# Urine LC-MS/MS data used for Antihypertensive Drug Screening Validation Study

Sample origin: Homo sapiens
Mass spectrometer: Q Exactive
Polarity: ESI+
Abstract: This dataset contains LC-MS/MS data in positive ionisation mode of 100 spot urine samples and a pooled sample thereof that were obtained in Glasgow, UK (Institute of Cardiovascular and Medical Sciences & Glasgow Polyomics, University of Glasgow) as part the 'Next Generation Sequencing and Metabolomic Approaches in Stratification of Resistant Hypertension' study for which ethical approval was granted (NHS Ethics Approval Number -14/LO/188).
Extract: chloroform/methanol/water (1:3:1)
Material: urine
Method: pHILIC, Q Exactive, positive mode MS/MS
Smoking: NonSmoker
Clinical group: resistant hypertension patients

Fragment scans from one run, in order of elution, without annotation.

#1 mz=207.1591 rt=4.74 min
over 50% at m/z 89.060.
20 to 50% at m/z 57.070.
5 to 20% at m/z 55.055	73.065	83.061	101.096	124.087	133.086	151.098	165.113	166.049.
up to 5% at m/z 52.920	53.002	59.049	66.034	83.085	85.116	107.071.

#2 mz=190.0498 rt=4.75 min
over 50% at m/z 162.055.
20 to 50% at m/z 89.039	116.050	190.051.
up to 5% at m/z 50.956	87.019	93.033	98.060	116.071	130.025	134.060	140.131	149.023	177.062.

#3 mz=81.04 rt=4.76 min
over 50% at m/z 54.034.
20 to 50% at m/z 53.998.

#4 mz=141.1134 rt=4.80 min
over 50% at m/z 141.113.
20 to 50% at m/z 72.081	85.076	95.060	97.076	112.087.
5 to 20% at m/z 70.065	81.045	95.086	98.071	98.096	138.069.
up to 5% at m/z 55.055	65.907.

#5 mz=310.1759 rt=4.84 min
over 50% at m/z 84.044	130.050.
20 to 50% at m/z 91.054.
5 to 20% at m/z 83.060	129.066	136.075	147.077	248.090	265.116.
up to 5% at m/z 56.050	65.039	85.028	101.070	102.055	219.112	247.107.

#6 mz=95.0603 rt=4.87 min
over 50% at m/z 53.998	54.034.
20 to 50% at m/z 95.060.
up to 5% at m/z 68.050.

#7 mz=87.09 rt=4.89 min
over 50% at m/z 70.065.
5 to 20% at m/z 72.907.

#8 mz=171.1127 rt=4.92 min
over 50% at m/z 125.108	171.114.
5 to 20% at m/z 55.054	57.057	72.045	84.044	84.081	89.071	108.081	126.092	130.050.
up to 5% at m/z 58.066	83.085	100.112	114.091	142.087	153.103	154.087.

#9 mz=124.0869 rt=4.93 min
over 50% at m/z 124.087.
20 to 50% at m/z 82.945.
5 to 20% at m/z 83.060.
up to 5% at m/z 50.911	107.060.

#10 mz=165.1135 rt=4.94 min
over 50% at m/z 107.060	124.087	148.087.
20 to 50% at m/z 66.034	165.113.
5 to 20% at m/z 83.060	101.025	101.079.
up to 5% at m/z 59.049	90.043	92.934	115.879	119.036.

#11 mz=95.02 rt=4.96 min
over 50% at m/z 53.998	54.034.
up to 5% at m/z 68.050	91.030.

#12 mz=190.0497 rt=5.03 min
over 50% at m/z 162.055.
20 to 50% at m/z 89.038	116.050	190.049.
5 to 20% at m/z 149.023.
up to 5% at m/z 50.019	62.945	65.039	86.002	134.060.
